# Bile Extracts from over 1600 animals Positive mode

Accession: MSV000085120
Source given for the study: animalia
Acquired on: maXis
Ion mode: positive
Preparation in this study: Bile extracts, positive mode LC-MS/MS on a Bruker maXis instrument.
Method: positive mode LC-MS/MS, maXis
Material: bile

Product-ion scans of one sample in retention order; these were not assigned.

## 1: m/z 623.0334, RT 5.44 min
| mass/charge | relative abundance |
| --- | --- |
| 289.940 | 7 |
| 331.952 | 12 |
| 351.958 | 9 |
| 393.968 | 22 |
| 413.974 | 13 |
| 415.976 | 14 |
| 455.987 | 22 |
| 457.984 | 7 |
| 475.992 | 25 |
| 477.988 | 39 |
| 540.007 | 100 |
| 541.010 | 14 |
| 558.018 | 34 |
| 623.032 | 98 |

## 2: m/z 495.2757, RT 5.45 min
| mass/charge | relative abundance |
| --- | --- |
| 124.999 | 5 |
| 149.136 | 5 |
| 155.081 | 7 |
| 171.082 | 7 |
| 173.097 | 15 |
| 184.073 | 100 |
| 209.136 | 8 |
| 211.146 | 7 |
| 237.165 | 6 |
| 267.170 | 12 |
| 321.259 | 24 |
| 361.293 | 6 |
| 379.298 | 35 |
| 380.301 | 9 |

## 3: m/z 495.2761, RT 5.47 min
| mass/charge | relative abundance |
| --- | --- |
| 124.999 | 8 |
| 159.124 | 6 |
| 171.112 | 6 |
| 173.099 | 9 |
| 183.117 | 5 |
| 184.074 | 100 |
| 185.079 | 8 |
| 210.143 | 7 |
| 269.186 | 5 |
| 321.225 | 6 |
| 321.259 | 14 |
| 322.265 | 5 |
| 379.297 | 25 |
| 380.279 | 6 |

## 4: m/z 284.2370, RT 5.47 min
| mass/charge | relative abundance |
| --- | --- |
| 133.100 | 2 |
| 150.966 | 3 |
| 157.092 | 17 |
| 163.080 | 2 |
| 170.102 | 8 |
| 171.108 | 6 |
| 184.111 | 10 |
| 198.128 | 4 |
| 203.122 | 2 |
| 226.163 | 4 |
| 228.167 | 5 |
| 261.102 | 2 |
| 266.285 | 3 |
| 284.238 | 100 |

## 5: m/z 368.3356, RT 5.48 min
| mass/charge | relative abundance |
| --- | --- |
| 95.074 | 4 |
| 122.083 | 4 |
| 147.119 | 4 |
| 176.962 | 4 |
| 262.244 | 4 |
| 279.279 | 21 |
| 280.253 | 4 |
| 280.289 | 5 |
| 292.056 | 4 |
| 308.218 | 7 |
| 308.304 | 100 |
| 309.257 | 3 |
| 309.304 | 22 |
| 322.261 | 4 |

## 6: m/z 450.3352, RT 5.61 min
| mass/charge | relative abundance |
| --- | --- |
| 96.090 | 4 |
| 104.110 | 39 |
| 125.002 | 27 |
| 135.008 | 5 |
| 137.055 | 5 |
| 140.073 | 5 |
| 143.011 | 5 |
| 173.132 | 6 |
| 184.074 | 100 |
| 185.080 | 6 |
| 199.148 | 6 |
| 209.137 | 4 |
| 336.292 | 6 |
| 450.332 | 7 |

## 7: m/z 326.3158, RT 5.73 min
| mass/charge | relative abundance |
| --- | --- |
| 152.069 | 6 |
| 153.075 | 10 |
| 184.078 | 7 |
| 226.080 | 4 |
| 229.100 | 5 |
| 233.039 | 9 |
| 251.046 | 14 |
| 279.244 | 4 |
| 279.285 | 9 |
| 308.224 | 5 |
| 308.305 | 30 |
| 309.307 | 7 |
| 310.309 | 5 |
| 326.313 | 100 |

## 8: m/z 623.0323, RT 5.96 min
| mass/charge | relative abundance |
| --- | --- |
| 289.942 | 7 |
| 331.949 | 10 |
| 351.961 | 11 |
| 393.969 | 19 |
| 413.975 | 15 |
| 415.974 | 12 |
| 455.989 | 14 |
| 457.986 | 8 |
| 475.993 | 17 |
| 477.989 | 29 |
| 540.006 | 100 |
| 541.008 | 10 |
| 558.018 | 31 |
| 623.035 | 66 |

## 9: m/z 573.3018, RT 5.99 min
| mass/charge | relative abundance |
| --- | --- |
| 98.987 | 8 |
| 126.022 | 5 |
| 155.011 | 20 |
| 184.074 | 34 |
| 239.241 | 5 |
| 253.185 | 9 |
| 254.200 | 4 |
| 261.033 | 10 |
| 264.101 | 4 |
| 313.272 | 100 |
| 314.278 | 22 |
| 445.270 | 6 |
| 502.295 | 6 |
| 520.308 | 6 |

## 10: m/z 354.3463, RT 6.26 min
| mass/charge | relative abundance |
| --- | --- |
| 111.076 | 3 |
| 121.067 | 3 |
| 124.070 | 4 |
| 143.091 | 4 |
| 153.110 | 3 |
| 157.098 | 3 |
| 233.081 | 3 |
| 309.272 | 3 |
| 336.333 | 37 |
| 337.264 | 5 |
| 337.313 | 8 |
| 338.341 | 5 |
| 352.336 | 4 |
| 354.344 | 100 |

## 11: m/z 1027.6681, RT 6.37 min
| mass/charge | relative abundance |
| --- | --- |
| 104.109 | 31 |
| 184.072 | 4 |
| 487.279 | 34 |
| 488.283 | 9 |
| 508.374 | 3 |
| 524.309 | 3 |
| 524.365 | 13 |
| 525.372 | 4 |
| 526.286 | 2 |
| 546.353 | 100 |
| 547.349 | 31 |
| 548.323 | 4 |
| 548.360 | 5 |

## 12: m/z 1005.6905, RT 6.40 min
| mass/charge | relative abundance |
| --- | --- |
| 104.108 | 10 |
| 184.074 | 28 |
| 482.349 | 2 |
| 487.274 | 3 |
| 506.356 | 6 |
| 524.221 | 3 |
| 524.369 | 100 |
| 525.373 | 29 |
| 526.378 | 5 |
| 546.345 | 5 |
| 547.355 | 3 |

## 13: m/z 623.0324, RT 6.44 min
| mass/charge | relative abundance |
| --- | --- |
| 283.015 | 12 |
| 291.941 | 7 |
| 331.950 | 12 |
| 351.959 | 11 |
| 393.967 | 31 |
| 413.968 | 14 |
| 415.970 | 19 |
| 455.990 | 23 |
| 475.992 | 25 |
| 477.989 | 53 |
| 540.006 | 100 |
| 541.010 | 12 |
| 558.017 | 26 |
| 623.034 | 88 |

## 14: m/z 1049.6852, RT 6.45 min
| mass/charge | relative abundance |
| --- | --- |
| 104.109 | 14 |
| 184.074 | 29 |
| 260.054 | 7 |
| 341.303 | 83 |
| 342.307 | 16 |
| 354.299 | 7 |
| 421.274 | 31 |
| 422.277 | 8 |
| 508.297 | 17 |
| 524.369 | 100 |
| 525.376 | 29 |
| 526.313 | 28 |
| 527.319 | 9 |
| 570.271 | 7 |

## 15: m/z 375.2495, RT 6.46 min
| mass/charge | relative abundance |
| --- | --- |
| 138.063 | 5 |
| 151.091 | 5 |
| 228.977 | 5 |
| 249.115 | 5 |
| 259.127 | 5 |
| 315.195 | 5 |
| 316.198 | 5 |
| 373.303 | 6 |
| 373.358 | 5 |
| 375.249 | 100 |

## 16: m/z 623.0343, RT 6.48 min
| mass/charge | relative abundance |
| --- | --- |
| 283.019 | 34 |
| 331.951 | 11 |
| 341.306 | 15 |
| 351.962 | 13 |
| 393.972 | 23 |
| 415.975 | 18 |
| 455.987 | 20 |
| 475.993 | 20 |
| 477.989 | 42 |
| 539.931 | 11 |
| 540.007 | 100 |
| 541.013 | 11 |
| 558.018 | 31 |
| 623.033 | 83 |

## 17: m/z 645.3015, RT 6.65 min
| mass/charge | relative abundance |
| --- | --- |
| 104.109 | 4 |
| 114.068 | 4 |
| 184.074 | 4 |
| 193.107 | 4 |
| 242.023 | 4 |
| 286.923 | 5 |
| 286.988 | 85 |
| 287.979 | 12 |
| 305.007 | 7 |
| 348.170 | 3 |
| 461.161 | 3 |
| 465.234 | 100 |
| 466.241 | 28 |
| 645.298 | 29 |

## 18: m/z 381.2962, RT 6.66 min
| mass/charge | relative abundance |
| --- | --- |
| 121.068 | 6 |
| 154.076 | 6 |
| 186.135 | 5 |
| 188.138 | 6 |
| 325.317 | 7 |
| 336.334 | 6 |
| 364.351 | 8 |
| 365.357 | 9 |
| 381.294 | 100 |

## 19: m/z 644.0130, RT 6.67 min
| mass/charge | relative abundance |
| --- | --- |
| 184.072 | 8 |
| 198.958 | 5 |
| 262.088 | 5 |
| 286.991 | 68 |
| 287.988 | 8 |
| 301.064 | 5 |
| 304.995 | 7 |
| 309.177 | 5 |
| 339.315 | 5 |
| 341.304 | 6 |
| 465.231 | 100 |
| 466.233 | 21 |
| 467.231 | 5 |
| 644.012 | 5 |

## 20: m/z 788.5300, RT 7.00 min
| mass/charge | relative abundance |
| --- | --- |
| 120.968 | 15 |
| 155.092 | 8 |
| 163.996 | 18 |
| 184.073 | 100 |
| 339.290 | 7 |
| 459.270 | 8 |
| 542.495 | 7 |
| 625.517 | 12 |
| 647.505 | 28 |
| 648.465 | 8 |
| 648.503 | 11 |
| 649.514 | 18 |
| 726.539 | 10 |
| 788.522 | 11 |

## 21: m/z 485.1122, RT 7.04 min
| mass/charge | relative abundance |
| --- | --- |
| 184.074 | 11 |
| 223.063 | 5 |
| 224.067 | 9 |
| 225.045 | 16 |
| 226.045 | 5 |
| 227.036 | 13 |
| 228.041 | 6 |
| 263.047 | 16 |
| 299.069 | 8 |
| 300.040 | 5 |
| 301.048 | 11 |
| 319.108 | 26 |
| 375.172 | 19 |
| 485.111 | 100 |

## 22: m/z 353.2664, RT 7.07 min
| mass/charge | relative abundance |
| --- | --- |
| 96.082 | 4 |
| 111.121 | 3 |
| 125.003 | 7 |
| 133.004 | 3 |
| 133.069 | 3 |
| 143.122 | 3 |
| 184.074 | 100 |
| 185.093 | 3 |
| 236.237 | 22 |
| 237.213 | 4 |
| 237.242 | 3 |
| 264.267 | 35 |
| 265.252 | 3 |
| 265.274 | 5 |

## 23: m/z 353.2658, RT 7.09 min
| mass/charge | relative abundance |
| --- | --- |
| 104.107 | 5 |
| 109.105 | 3 |
| 111.085 | 3 |
| 119.055 | 5 |
| 125.000 | 16 |
| 140.978 | 3 |
| 184.075 | 100 |
| 185.072 | 5 |
| 236.235 | 24 |
| 237.243 | 5 |
| 264.194 | 4 |
| 264.219 | 4 |
| 264.267 | 46 |
| 265.275 | 11 |

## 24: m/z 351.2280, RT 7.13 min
| mass/charge | relative abundance |
| --- | --- |
| 122.055 | 4 |
| 125.002 | 15 |
| 149.136 | 7 |
| 177.154 | 4 |
| 184.075 | 100 |
| 185.073 | 7 |
| 201.036 | 4 |
| 236.240 | 30 |
| 264.267 | 31 |
| 265.275 | 10 |
| 349.215 | 6 |

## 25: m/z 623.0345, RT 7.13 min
| mass/charge | relative abundance |
| --- | --- |
| 125.992 | 8 |
| 290.927 | 6 |
| 331.956 | 18 |
| 393.969 | 21 |
| 413.974 | 12 |
| 415.971 | 17 |
| 455.984 | 21 |
| 475.994 | 25 |
| 477.991 | 46 |
| 478.989 | 9 |
| 540.005 | 100 |
| 540.996 | 15 |
| 558.016 | 35 |
| 623.031 | 86 |

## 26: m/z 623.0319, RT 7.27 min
| mass/charge | relative abundance |
| --- | --- |
| 289.939 | 9 |
| 331.950 | 12 |
| 343.190 | 12 |
| 351.962 | 12 |
| 353.954 | 9 |
| 393.968 | 27 |
| 415.969 | 13 |
| 455.987 | 21 |
| 475.992 | 21 |
| 477.987 | 34 |
| 540.007 | 100 |
| 541.010 | 13 |
| 558.010 | 29 |
| 623.031 | 90 |

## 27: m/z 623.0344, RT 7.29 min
| mass/charge | relative abundance |
| --- | --- |
| 289.937 | 11 |
| 331.956 | 14 |
| 343.185 | 8 |
| 351.958 | 9 |
| 393.969 | 22 |
| 413.974 | 12 |
| 415.968 | 17 |
| 455.991 | 25 |
| 475.989 | 22 |
| 477.993 | 35 |
| 540.004 | 92 |
| 540.988 | 11 |
| 558.015 | 32 |
| 623.035 | 100 |

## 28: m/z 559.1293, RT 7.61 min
| mass/charge | relative abundance |
| --- | --- |
| 167.057 | 2 |
| 225.044 | 5 |
| 226.043 | 4 |
| 227.047 | 2 |
| 285.015 | 3 |
| 286.016 | 3 |
| 286.978 | 2 |
| 299.066 | 4 |
| 300.025 | 2 |
| 300.059 | 4 |
| 301.062 | 6 |
| 357.073 | 3 |
| 358.066 | 2 |
| 559.130 | 100 |

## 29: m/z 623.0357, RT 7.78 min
| mass/charge | relative abundance |
| --- | --- |
| 204.971 | 10 |
| 291.936 | 8 |
| 331.955 | 16 |
| 351.958 | 13 |
| 393.964 | 26 |
| 413.974 | 15 |
| 415.969 | 14 |
| 455.989 | 20 |
| 475.994 | 25 |
| 477.990 | 50 |
| 540.006 | 100 |
| 541.014 | 12 |
| 558.010 | 30 |
| 623.030 | 92 |

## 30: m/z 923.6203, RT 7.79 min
| mass/charge | relative abundance |
| --- | --- |
| 184.072 | 5 |
| 199.110 | 3 |
| 249.058 | 19 |
| 250.066 | 4 |
| 279.020 | 5 |
| 279.076 | 21 |
| 280.076 | 3 |
| 297.015 | 4 |
| 297.083 | 100 |
| 298.086 | 9 |
| 625.522 | 3 |
| 627.547 | 2 |
| 875.607 | 3 |
| 922.026 | 5 |

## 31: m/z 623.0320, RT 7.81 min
| mass/charge | relative abundance |
| --- | --- |
| 269.938 | 11 |
| 291.940 | 7 |
| 329.960 | 9 |
| 331.955 | 12 |
| 393.974 | 22 |
| 413.979 | 20 |
| 415.974 | 12 |
| 455.988 | 28 |
| 475.994 | 23 |
| 477.980 | 30 |
| 540.003 | 100 |
| 541.014 | 13 |
| 558.020 | 30 |
| 623.031 | 84 |

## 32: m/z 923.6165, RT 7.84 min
| mass/charge | relative abundance |
| --- | --- |
| 155.079 | 2 |
| 184.074 | 3 |
| 217.117 | 6 |
| 249.064 | 17 |
| 279.018 | 3 |
| 279.070 | 15 |
| 280.080 | 2 |
| 296.978 | 2 |
| 297.084 | 100 |
| 298.088 | 16 |
| 299.092 | 3 |
| 627.535 | 2 |
| 922.035 | 3 |
| 923.621 | 7 |

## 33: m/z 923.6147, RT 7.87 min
| mass/charge | relative abundance |
| --- | --- |
| 217.121 | 5 |
| 249.062 | 18 |
| 279.072 | 20 |
| 297.085 | 100 |
| 298.087 | 14 |
| 319.066 | 4 |
| 627.538 | 2 |
| 922.019 | 4 |
| 923.608 | 8 |

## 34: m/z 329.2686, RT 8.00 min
| mass/charge | relative abundance |
| --- | --- |
| 125.000 | 6 |
| 184.072 | 100 |
| 185.079 | 13 |
| 186.083 | 5 |
| 194.196 | 3 |
| 233.034 | 6 |
| 236.237 | 61 |
| 237.244 | 14 |
| 256.262 | 6 |
| 257.271 | 4 |
| 264.271 | 3 |
| 286.289 | 5 |
| 327.305 | 5 |
| 327.340 | 8 |

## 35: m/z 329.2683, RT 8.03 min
| mass/charge | relative abundance |
| --- | --- |
| 109.097 | 3 |
| 125.000 | 13 |
| 184.072 | 100 |
| 233.041 | 4 |
| 236.237 | 60 |
| 237.225 | 9 |
| 251.036 | 4 |
| 256.254 | 4 |
| 264.267 | 9 |
| 327.071 | 8 |
| 327.225 | 3 |
| 327.359 | 4 |

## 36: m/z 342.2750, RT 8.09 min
| mass/charge | relative abundance |
| --- | --- |
| 125.000 | 10 |
| 126.102 | 6 |
| 175.150 | 5 |
| 184.072 | 100 |
| 185.075 | 12 |
| 186.085 | 6 |
| 231.176 | 5 |
| 256.264 | 8 |
| 262.197 | 8 |
| 262.251 | 52 |
| 264.254 | 6 |
| 340.379 | 5 |

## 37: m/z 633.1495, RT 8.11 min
| mass/charge | relative abundance |
| --- | --- |
| 225.036 | 3 |
| 225.055 | 3 |
| 226.046 | 2 |
| 286.025 | 2 |
| 299.051 | 2 |
| 301.051 | 4 |
| 355.060 | 3 |
| 356.068 | 3 |
| 357.065 | 4 |
| 360.046 | 2 |
| 361.040 | 2 |
| 362.031 | 2 |
| 570.553 | 2 |
| 633.149 | 100 |

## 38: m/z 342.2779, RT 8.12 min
| mass/charge | relative abundance |
| --- | --- |
| 96.066 | 4 |
| 124.930 | 4 |
| 125.000 | 6 |
| 179.038 | 4 |
| 184.034 | 11 |
| 184.073 | 100 |
| 185.074 | 17 |
| 256.223 | 4 |
| 256.262 | 8 |
| 262.251 | 55 |
| 263.258 | 8 |
| 264.262 | 9 |
| 340.318 | 4 |
| 342.281 | 4 |

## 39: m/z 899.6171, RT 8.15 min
| mass/charge | relative abundance |
| --- | --- |
| 146.988 | 5 |
| 184.075 | 15 |
| 217.115 | 8 |
| 249.062 | 10 |
| 279.072 | 17 |
| 280.080 | 4 |
| 297.008 | 4 |
| 297.084 | 100 |
| 298.084 | 9 |
| 603.536 | 7 |
| 638.397 | 5 |
| 638.449 | 4 |
| 645.490 | 3 |
| 899.625 | 5 |

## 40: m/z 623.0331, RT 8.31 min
| mass/charge | relative abundance |
| --- | --- |
| 289.942 | 10 |
| 331.953 | 10 |
| 351.949 | 14 |
| 353.956 | 10 |
| 393.971 | 24 |
| 413.974 | 20 |
| 415.977 | 19 |
| 455.992 | 20 |
| 475.996 | 33 |
| 477.988 | 40 |
| 540.006 | 100 |
| 541.007 | 13 |
| 558.004 | 42 |
| 623.033 | 92 |

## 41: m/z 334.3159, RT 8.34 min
| mass/charge | relative abundance |
| --- | --- |
| 97.108 | 4 |
| 122.071 | 4 |
| 184.074 | 31 |
| 205.028 | 4 |
| 236.890 | 5 |
| 250.253 | 17 |
| 276.187 | 3 |
| 334.319 | 100 |

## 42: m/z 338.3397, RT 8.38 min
| mass/charge | relative abundance |
| --- | --- |
| 95.092 | 7 |
| 97.098 | 10 |
| 107.088 | 10 |
| 111.117 | 9 |
| 125.004 | 11 |
| 135.115 | 11 |
| 149.128 | 5 |
| 156.137 | 5 |
| 184.073 | 100 |
| 184.175 | 7 |
| 185.081 | 6 |
| 236.238 | 23 |
| 250.253 | 51 |
| 256.255 | 6 |

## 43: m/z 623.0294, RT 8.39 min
| mass/charge | relative abundance |
| --- | --- |
| 289.945 | 9 |
| 331.950 | 13 |
| 351.953 | 13 |
| 373.955 | 8 |
| 393.966 | 34 |
| 413.971 | 13 |
| 415.962 | 15 |
| 455.980 | 19 |
| 475.994 | 19 |
| 477.978 | 24 |
| 540.008 | 85 |
| 540.990 | 9 |
| 558.025 | 22 |
| 623.032 | 100 |

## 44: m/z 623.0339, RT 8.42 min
| mass/charge | relative abundance |
| --- | --- |
| 168.008 | 7 |
| 287.943 | 8 |
| 331.943 | 13 |
| 351.960 | 10 |
| 393.970 | 31 |
| 413.975 | 19 |
| 415.964 | 16 |
| 455.985 | 22 |
| 475.999 | 18 |
| 477.987 | 44 |
| 540.008 | 96 |
| 541.015 | 13 |
| 558.012 | 54 |
| 623.029 | 100 |

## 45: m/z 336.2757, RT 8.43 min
| mass/charge | relative abundance |
| --- | --- |
| 97.103 | 5 |
| 121.105 | 8 |
| 125.003 | 8 |
| 139.114 | 5 |
| 149.134 | 4 |
| 184.031 | 5 |
| 184.073 | 100 |
| 185.078 | 6 |
| 198.184 | 4 |
| 236.244 | 10 |
| 250.251 | 31 |
| 251.254 | 6 |
| 321.307 | 4 |
| 334.317 | 22 |

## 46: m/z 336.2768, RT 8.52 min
| mass/charge | relative abundance |
| --- | --- |
| 107.088 | 15 |
| 121.103 | 8 |
| 125.003 | 12 |
| 135.117 | 12 |
| 149.134 | 11 |
| 177.161 | 8 |
| 184.074 | 100 |
| 185.066 | 9 |
| 236.234 | 8 |
| 250.256 | 23 |
| 251.256 | 8 |
| 254.238 | 11 |
| 303.309 | 12 |
| 334.322 | 35 |

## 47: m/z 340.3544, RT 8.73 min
| mass/charge | relative abundance |
| --- | --- |
| 100.078 | 6 |
| 102.093 | 11 |
| 107.077 | 8 |
| 109.065 | 5 |
| 114.099 | 6 |
| 167.142 | 8 |
| 184.073 | 5 |
| 198.178 | 4 |
| 228.241 | 6 |
| 255.083 | 4 |
| 340.352 | 100 |

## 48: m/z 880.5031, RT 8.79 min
| mass/charge | relative abundance |
| --- | --- |
| 146.981 | 9 |
| 184.078 | 12 |
| 185.989 | 7 |
| 305.978 | 32 |
| 307.995 | 10 |
| 313.189 | 8 |
| 431.386 | 7 |
| 437.190 | 10 |
| 528.446 | 7 |
| 652.468 | 15 |
| 812.520 | 100 |
| 813.518 | 47 |
| 814.469 | 8 |
| 880.513 | 12 |

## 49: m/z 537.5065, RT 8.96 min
| mass/charge | relative abundance |
| --- | --- |
| 250.253 | 11 |
| 262.251 | 100 |
| 263.254 | 21 |
| 264.258 | 3 |
| 280.261 | 16 |
| 281.265 | 3 |

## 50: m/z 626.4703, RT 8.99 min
| mass/charge | relative abundance |
| --- | --- |
| 132.988 | 3 |
| 135.004 | 4 |
| 311.301 | 5 |
| 340.314 | 4 |
| 340.352 | 10 |
| 558.482 | 100 |
| 559.407 | 4 |
| 559.487 | 39 |
| 560.472 | 5 |
| 560.509 | 6 |
| 598.559 | 4 |
| 623.036 | 13 |
| 624.029 | 4 |
| 624.632 | 5 |

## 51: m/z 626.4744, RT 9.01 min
| mass/charge | relative abundance |
| --- | --- |
| 226.951 | 7 |
| 311.295 | 11 |
| 340.357 | 12 |
| 478.992 | 9 |
| 540.980 | 7 |
| 558.375 | 8 |
| 558.483 | 100 |
| 559.430 | 13 |
| 559.489 | 30 |
| 622.973 | 9 |
| 623.032 | 16 |
| 624.043 | 7 |
| 624.596 | 8 |
| 624.630 | 6 |

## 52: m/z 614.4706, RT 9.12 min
| mass/charge | relative abundance |
| --- | --- |
| 164.904 | 2 |
| 250.256 | 2 |
| 546.485 | 100 |
| 546.569 | 3 |
| 547.364 | 2 |
| 547.486 | 37 |
| 548.506 | 10 |
| 549.341 | 2 |
| 558.464 | 3 |
| 584.556 | 2 |
| 611.423 | 2 |
| 611.495 | 3 |
| 612.488 | 2 |

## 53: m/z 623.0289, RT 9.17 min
| mass/charge | relative abundance |
| --- | --- |
| 204.970 | 13 |
| 287.948 | 12 |
| 290.906 | 18 |
| 331.955 | 20 |
| 353.957 | 14 |
| 393.975 | 32 |
| 413.979 | 22 |
| 414.963 | 13 |
| 475.998 | 33 |
| 477.979 | 32 |
| 539.941 | 22 |
| 540.006 | 76 |
| 542.027 | 12 |
| 623.034 | 100 |

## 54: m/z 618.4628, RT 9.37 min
| mass/charge | relative abundance |
| --- | --- |
| 121.008 | 11 |
| 236.233 | 13 |
| 349.963 | 14 |
| 393.972 | 27 |
| 413.336 | 12 |
| 415.973 | 19 |
| 433.986 | 12 |
| 475.988 | 13 |
| 477.997 | 38 |
| 540.000 | 56 |
| 558.019 | 18 |
| 560.400 | 13 |
| 560.500 | 100 |
| 561.497 | 48 |

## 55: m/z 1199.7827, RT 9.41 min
| mass/charge | relative abundance |
| --- | --- |
| 420.877 | 2 |
| 430.919 | 2 |
| 499.901 | 2 |
| 560.484 | 2 |
| 798.467 | 2 |
| 1190.263 | 2 |
| 1197.544 | 3 |
| 1197.706 | 2 |
| 1197.781 | 4 |
| 1199.779 | 100 |

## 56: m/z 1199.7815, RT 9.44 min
| mass/charge | relative abundance |
| --- | --- |
| 226.953 | 4 |
| 406.936 | 3 |
| 430.913 | 4 |
| 667.211 | 3 |
| 729.300 | 3 |
| 788.505 | 3 |
| 856.592 | 3 |
| 857.615 | 3 |
| 993.709 | 4 |
| 1197.734 | 4 |
| 1197.804 | 4 |
| 1199.776 | 100 |

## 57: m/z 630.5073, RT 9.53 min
| mass/charge | relative abundance |
| --- | --- |
| 217.076 | 4 |
| 226.949 | 4 |
| 327.224 | 9 |
| 347.202 | 3 |
| 349.198 | 4 |
| 350.223 | 3 |
| 560.502 | 20 |
| 561.506 | 9 |
| 562.327 | 5 |
| 562.516 | 100 |
| 563.433 | 5 |
| 563.527 | 30 |
| 564.535 | 4 |
| 628.501 | 4 |

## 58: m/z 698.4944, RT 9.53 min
| mass/charge | relative abundance |
| --- | --- |
| 158.970 | 8 |
| 184.053 | 6 |
| 191.022 | 5 |
| 226.952 | 25 |
| 347.200 | 4 |
| 560.449 | 11 |
| 560.502 | 34 |
| 561.445 | 4 |
| 561.526 | 9 |
| 562.514 | 100 |
| 563.430 | 7 |
| 563.519 | 28 |
| 564.513 | 7 |
| 645.367 | 18 |

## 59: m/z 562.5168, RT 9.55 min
| mass/charge | relative abundance |
| --- | --- |
| 158.964 | 7 |
| 162.062 | 4 |
| 197.001 | 3 |
| 206.870 | 4 |
| 262.255 | 5 |
| 379.193 | 4 |
| 380.236 | 4 |
| 560.422 | 10 |
| 560.499 | 34 |
| 562.514 | 100 |

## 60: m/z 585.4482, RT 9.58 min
| mass/charge | relative abundance |
| --- | --- |
| 120.003 | 5 |
| 135.005 | 13 |
| 158.973 | 5 |
| 176.062 | 5 |
| 226.952 | 13 |
| 243.945 | 4 |
| 244.863 | 5 |
| 244.986 | 4 |
| 245.083 | 5 |
| 247.086 | 5 |
| 301.209 | 7 |
| 529.379 | 12 |
| 582.599 | 4 |
| 585.449 | 100 |

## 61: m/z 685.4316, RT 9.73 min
| mass/charge | relative abundance |
| --- | --- |
| 134.998 | 1 |
| 158.964 | 2 |
| 184.074 | 2 |
| 200.946 | 1 |
| 216.921 | 1 |
| 218.922 | 1 |
| 226.951 | 3 |
| 243.938 | 1 |
| 496.269 | 1 |
| 560.501 | 1 |
| 562.547 | 1 |
| 682.394 | 1 |
| 683.526 | 1 |
| 685.430 | 100 |

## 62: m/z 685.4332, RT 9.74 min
| mass/charge | relative abundance |
| --- | --- |
| 685.432 | 100 |

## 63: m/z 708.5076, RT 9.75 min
| mass/charge | relative abundance |
| --- | --- |
| 200.955 | 13 |
| 226.943 | 8 |
| 439.204 | 22 |
| 495.263 | 87 |
| 496.214 | 10 |
| 496.263 | 27 |
| 551.323 | 93 |
| 552.325 | 44 |
| 553.323 | 14 |
| 607.388 | 100 |
| 608.365 | 23 |
| 608.400 | 34 |
| 663.456 | 41 |
| 664.449 | 25 |

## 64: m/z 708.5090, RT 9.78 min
| mass/charge | relative abundance |
| --- | --- |
| 439.198 | 23 |
| 495.264 | 100 |
| 496.270 | 31 |
| 551.330 | 95 |
| 552.296 | 16 |
| 552.339 | 40 |
| 553.334 | 10 |
| 607.303 | 12 |
| 607.386 | 79 |
| 608.399 | 38 |
| 663.448 | 47 |
| 664.394 | 9 |
| 664.458 | 24 |
| 708.503 | 16 |

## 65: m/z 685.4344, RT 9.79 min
| mass/charge | relative abundance |
| --- | --- |
| 685.434 | 100 |

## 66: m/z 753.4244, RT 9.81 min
| mass/charge | relative abundance |
| --- | --- |
| 146.985 | 18 |
| 184.076 | 18 |
| 216.921 | 9 |
| 226.947 | 11 |
| 495.239 | 6 |
| 550.492 | 5 |
| 551.317 | 6 |
| 685.243 | 6 |
| 685.288 | 9 |
| 685.437 | 100 |
| 686.439 | 42 |
| 687.419 | 8 |
| 687.457 | 9 |
| 695.461 | 8 |

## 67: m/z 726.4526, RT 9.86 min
| mass/charge | relative abundance |
| --- | --- |
| 588.528 | 3 |
| 685.432 | 100 |
| 686.434 | 47 |
| 687.440 | 11 |

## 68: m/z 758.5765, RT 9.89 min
| mass/charge | relative abundance |
| --- | --- |
| 101.073 | 3 |
| 146.982 | 6 |
| 158.965 | 6 |
| 184.014 | 3 |
| 184.074 | 100 |
| 185.072 | 3 |
| 200.957 | 5 |
| 216.925 | 12 |
| 226.875 | 3 |
| 226.951 | 22 |
| 270.979 | 5 |
| 352.896 | 3 |
| 687.440 | 4 |
| 697.493 | 3 |

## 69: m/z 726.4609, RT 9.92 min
| mass/charge | relative abundance |
| --- | --- |
| 226.946 | 2 |
| 588.517 | 3 |
| 589.540 | 2 |
| 685.434 | 100 |
| 686.438 | 46 |
| 687.446 | 12 |

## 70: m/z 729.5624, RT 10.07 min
| mass/charge | relative abundance |
| --- | --- |
| 184.075 | 26 |
| 226.950 | 8 |
| 660.549 | 5 |
| 660.605 | 7 |
| 685.339 | 14 |
| 685.433 | 100 |
| 686.172 | 5 |
| 686.302 | 5 |
| 686.437 | 68 |
| 687.396 | 6 |
| 687.443 | 16 |
| 688.388 | 6 |
| 727.586 | 4 |
| 729.559 | 63 |

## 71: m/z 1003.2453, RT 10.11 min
| mass/charge | relative abundance |
| --- | --- |
| 158.963 | 12 |
| 167.058 | 9 |
| 226.950 | 40 |
| 294.940 | 6 |
| 299.052 | 7 |
| 300.067 | 6 |
| 355.052 | 9 |
| 356.065 | 12 |
| 357.068 | 9 |
| 359.023 | 9 |
| 371.103 | 8 |
| 430.062 | 6 |
| 430.918 | 6 |
| 1003.251 | 100 |

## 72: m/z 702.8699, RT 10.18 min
| mass/charge | relative abundance |
| --- | --- |
| 158.963 | 32 |
| 184.067 | 6 |
| 200.957 | 3 |
| 203.000 | 3 |
| 226.953 | 100 |
| 270.990 | 3 |
| 294.943 | 12 |
| 362.937 | 3 |
| 375.258 | 3 |
| 498.948 | 3 |
| 634.516 | 3 |

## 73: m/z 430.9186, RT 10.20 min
| mass/charge | relative abundance |
| --- | --- |
| 158.929 | 10 |
| 158.966 | 100 |
| 162.052 | 5 |
| 200.993 | 5 |
| 213.019 | 6 |
| 226.915 | 17 |
| 226.953 | 39 |
| 227.945 | 7 |

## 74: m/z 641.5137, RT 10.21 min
| mass/charge | relative abundance |
| --- | --- |
| 120.994 | 6 |
| 129.994 | 7 |
| 153.019 | 6 |
| 163.000 | 6 |
| 181.086 | 6 |
| 197.959 | 6 |
| 200.955 | 11 |
| 216.922 | 14 |
| 226.937 | 7 |
| 251.265 | 6 |
| 311.270 | 7 |
| 377.299 | 7 |
| 639.530 | 7 |
| 641.518 | 100 |

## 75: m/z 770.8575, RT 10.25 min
| mass/charge | relative abundance |
| --- | --- |
| 120.971 | 8 |
| 158.962 | 21 |
| 184.079 | 20 |
| 226.898 | 7 |
| 226.951 | 100 |
| 227.948 | 15 |
| 270.981 | 7 |
| 294.907 | 10 |
| 294.941 | 13 |
| 362.928 | 20 |
| 430.916 | 14 |
| 565.465 | 12 |
| 604.503 | 7 |
| 704.629 | 9 |

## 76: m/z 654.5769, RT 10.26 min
| mass/charge | relative abundance |
| --- | --- |
| 132.989 | 4 |
| 135.004 | 5 |
| 176.070 | 4 |
| 177.067 | 3 |
| 200.953 | 6 |
| 216.920 | 3 |
| 218.917 | 3 |
| 226.950 | 13 |
| 236.992 | 3 |
| 244.978 | 4 |
| 270.974 | 3 |
| 652.530 | 3 |
| 654.578 | 100 |

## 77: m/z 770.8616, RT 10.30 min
| mass/charge | relative abundance |
| --- | --- |
| 134.987 | 5 |
| 158.965 | 17 |
| 184.073 | 9 |
| 216.930 | 4 |
| 218.927 | 4 |
| 226.952 | 100 |
| 294.930 | 10 |
| 362.928 | 12 |
| 430.917 | 6 |
| 565.408 | 8 |
| 565.460 | 7 |
| 627.539 | 8 |
| 704.609 | 5 |
| 705.608 | 8 |

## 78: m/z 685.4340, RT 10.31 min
| mass/charge | relative abundance |
| --- | --- |
| 107.971 | 6 |
| 134.996 | 8 |
| 158.972 | 15 |
| 184.067 | 11 |
| 216.916 | 9 |
| 226.949 | 14 |
| 254.990 | 6 |
| 270.981 | 7 |
| 354.923 | 8 |
| 392.870 | 6 |
| 618.524 | 7 |
| 647.624 | 7 |
| 665.619 | 9 |
| 685.429 | 100 |

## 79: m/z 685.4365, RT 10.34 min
| mass/charge | relative abundance |
| --- | --- |
| 112.048 | 5 |
| 135.004 | 12 |
| 184.058 | 4 |
| 200.956 | 7 |
| 216.928 | 11 |
| 226.947 | 18 |
| 232.932 | 5 |
| 270.271 | 4 |
| 282.276 | 6 |
| 359.028 | 7 |
| 403.309 | 4 |
| 617.520 | 8 |
| 685.437 | 100 |

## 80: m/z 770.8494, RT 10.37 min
| mass/charge | relative abundance |
| --- | --- |
| 107.085 | 4 |
| 135.010 | 4 |
| 158.967 | 25 |
| 226.950 | 100 |
| 227.957 | 5 |
| 228.962 | 4 |
| 232.025 | 4 |
| 294.939 | 5 |
| 362.924 | 12 |
| 430.918 | 6 |
| 502.846 | 3 |
| 704.549 | 10 |
| 704.609 | 31 |
| 705.622 | 12 |

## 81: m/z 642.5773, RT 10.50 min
| mass/charge | relative abundance |
| --- | --- |
| 104.077 | 6 |
| 135.007 | 7 |
| 158.962 | 6 |
| 162.051 | 8 |
| 200.955 | 6 |
| 226.959 | 6 |
| 244.974 | 4 |
| 642.575 | 100 |

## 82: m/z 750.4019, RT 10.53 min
| mass/charge | relative abundance |
| --- | --- |
| 135.004 | 7 |
| 158.954 | 4 |
| 216.922 | 4 |
| 226.949 | 11 |
| 270.962 | 5 |
| 616.576 | 5 |
| 693.351 | 8 |
| 709.185 | 4 |
| 709.376 | 100 |
| 710.298 | 10 |
| 710.384 | 46 |
| 711.379 | 49 |
| 712.374 | 24 |
| 713.399 | 5 |

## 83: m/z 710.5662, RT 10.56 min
| mass/charge | relative abundance |
| --- | --- |
| 158.965 | 4 |
| 200.948 | 3 |
| 226.955 | 5 |
| 268.982 | 2 |
| 437.183 | 3 |
| 495.264 | 2 |
| 528.474 | 4 |
| 642.431 | 4 |
| 642.576 | 100 |
| 643.409 | 3 |
| 643.592 | 40 |
| 644.579 | 11 |
| 652.459 | 3 |
| 708.172 | 2 |

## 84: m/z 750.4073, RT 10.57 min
| mass/charge | relative abundance |
| --- | --- |
| 158.966 | 8 |
| 216.926 | 9 |
| 218.914 | 8 |
| 226.958 | 11 |
| 571.468 | 6 |
| 616.512 | 12 |
| 616.564 | 29 |
| 685.368 | 7 |
| 693.343 | 8 |
| 709.379 | 100 |
| 710.381 | 87 |
| 711.382 | 61 |
| 712.376 | 18 |
| 750.419 | 12 |

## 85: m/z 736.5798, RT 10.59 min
| mass/charge | relative abundance |
| --- | --- |
| 135.003 | 3 |
| 158.958 | 3 |
| 184.072 | 3 |
| 226.952 | 16 |
| 668.424 | 3 |
| 668.594 | 100 |
| 669.598 | 50 |
| 670.531 | 4 |
| 670.604 | 12 |
| 671.590 | 2 |

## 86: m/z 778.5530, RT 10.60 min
| mass/charge | relative abundance |
| --- | --- |
| 146.963 | 8 |
| 146.983 | 17 |
| 184.067 | 14 |
| 200.960 | 7 |
| 243.945 | 8 |
| 575.484 | 10 |
| 597.480 | 14 |
| 642.491 | 14 |
| 642.578 | 100 |
| 643.575 | 36 |
| 644.585 | 7 |
| 721.450 | 10 |
| 721.482 | 13 |
| 722.471 | 8 |

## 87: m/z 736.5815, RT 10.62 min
| mass/charge | relative abundance |
| --- | --- |
| 158.962 | 3 |
| 226.950 | 8 |
| 668.591 | 100 |
| 669.473 | 3 |
| 669.600 | 56 |
| 670.595 | 11 |
| 671.609 | 2 |

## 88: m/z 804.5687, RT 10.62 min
| mass/charge | relative abundance |
| --- | --- |
| 135.006 | 4 |
| 158.964 | 4 |
| 184.073 | 7 |
| 226.953 | 10 |
| 270.979 | 3 |
| 621.478 | 3 |
| 668.381 | 2 |
| 668.444 | 4 |
| 668.594 | 100 |
| 669.443 | 3 |
| 669.598 | 46 |
| 670.548 | 4 |
| 670.603 | 17 |
| 671.611 | 4 |

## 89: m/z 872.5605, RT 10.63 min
| mass/charge | relative abundance |
| --- | --- |
| 158.966 | 100 |
| 159.963 | 4 |
| 176.976 | 3 |
| 200.949 | 3 |
| 226.951 | 81 |
| 227.952 | 10 |
| 270.974 | 6 |
| 271.988 | 3 |
| 362.925 | 14 |
| 668.487 | 4 |
| 668.592 | 34 |
| 669.602 | 14 |
| 670.605 | 4 |
| 812.507 | 3 |

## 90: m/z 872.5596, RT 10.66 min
| mass/charge | relative abundance |
| --- | --- |
| 158.965 | 87 |
| 159.967 | 4 |
| 200.953 | 4 |
| 226.950 | 100 |
| 227.925 | 4 |
| 227.958 | 5 |
| 270.977 | 6 |
| 324.906 | 4 |
| 621.491 | 6 |
| 668.510 | 9 |
| 668.596 | 29 |
| 669.535 | 7 |
| 669.600 | 17 |
| 670.557 | 4 |

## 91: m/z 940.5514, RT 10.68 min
| mass/charge | relative abundance |
| --- | --- |
| 134.997 | 3 |
| 156.991 | 3 |
| 158.966 | 27 |
| 159.959 | 4 |
| 226.952 | 100 |
| 243.944 | 3 |
| 270.978 | 3 |
| 294.938 | 15 |
| 362.923 | 9 |
| 430.893 | 3 |
| 668.599 | 18 |
| 669.554 | 3 |
| 669.610 | 8 |
| 868.715 | 3 |
